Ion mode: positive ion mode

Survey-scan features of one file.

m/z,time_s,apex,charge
109.521,933,1.5e1,-
547.513,933,1.5e1,-
408.364,933,9.1e0,-
524.517,933,4.1e1,-
730.518,933,3.8e1,-
602.560,933,3.5e1,-
112.087,933,2.1e1,-
690.488,933,1.7e1,-
499.511,933,1.4e1,-
454.428,933,1.0e1,-
624.648,934,3.4e1,-
605.581,934,2.0e1,-
805.568,934,1.7e1,-
313.915,934,1.6e1,-
751.515,934,9.1e0,-
577.563,934,2.5e1,-
555.571,934,2.5e1,-
609.616,934,2.3e1,-
591.574,934,2.2e1,-
583.602,934,1.9e1,-
114.018,934,1.9e1,-
716.205,934,1.8e1,-
565.559,935,3.9e1,-
688.688,935,2.3e1,-
541.561,935,2.1e1,-
601.552,935,1.9e1,-
514.536,935,1.8e1,-
626.680,935,1.0e1,-
540.550,935,4.2e1,-
568.588,935,3.6e1,-
644.614,935,3.2e1,1
520.493,935,3.1e1,-
804.547,935,2.5e1,-
549.530,935,2.2e1,-
445.328,935,1.7e1,-
156.995,935,1.7e1,-
593.289,935,1.4e1,-
483.473,935,1.2e1,-
102.129,935,1.1e1,-
730.726,935,1.0e1,-
624.637,936,3.4e1,-
714.494,936,3.4e1,-
241.891,936,3.3e1,-
494.476,936,2.4e1,-
701.675,936,1.5e1,-
136.029,936,1.5e1,-
188.981,936,1.2e1,-
596.616,936,3.8e1,-
784.594,936,3.2e1,-
599.420,936,3.1e1,-
662.670,936,3.0e1,-
616.580,936,2.8e1,-
638.656,936,2.8e1,-
617.432,936,2.6e1,-
650.452,936,2.4e1,-
611.622,936,2.2e1,-
575.543,936,2.1e1,-
700.682,936,2.1e1,-
547.497,936,1.9e1,-
649.641,936,1.9e1,-
492.457,936,1.6e1,-
383.267,936,1.5e1,-
511.509,936,1.5e1,-
649.429,936,1.1e1,-
588.546,937,3.5e1,-
599.409,937,3.3e1,-
650.660,937,3.2e1,-
470.471,937,1.9e1,-
570.491,937,1.7e1,-
601.418,937,1.7e1,-
542.564,937,1.5e1,-
678.692,937,2.4e1,-
672.653,937,2.3e1,-
484.502,937,1.7e1,-
651.440,937,1.5e1,-
100.958,937,1.4e1,-
422.314,937,1.4e1,-
481.466,937,1.1e1,-
525.530,938,2.7e1,-
586.550,938,2.2e1,-
740.528,938,1.9e1,-
612.649,938,1.6e1,-
574.538,938,3.6e1,-
241.889,938,3.0e1,-
556.571,938,2.6e1,-
567.581,938,2.6e1,-
645.612,938,1.5e1,-
146.985,939,3.6e1,-
158.966,939,2.2e1,-
313.917,939,1.8e1,-
572.522,939,3.4e1,-
357.270,939,2.9e1,-
607.596,939,2.1e1,-
526.534,940,4.1e1,-
588.557,940,3.7e1,-
284.921,940,2.6e1,-
666.701,940,2.3e1,-
697.644,940,9.1e0,-
714.481,940,3.0e1,-
182.192,940,2.3e1,-
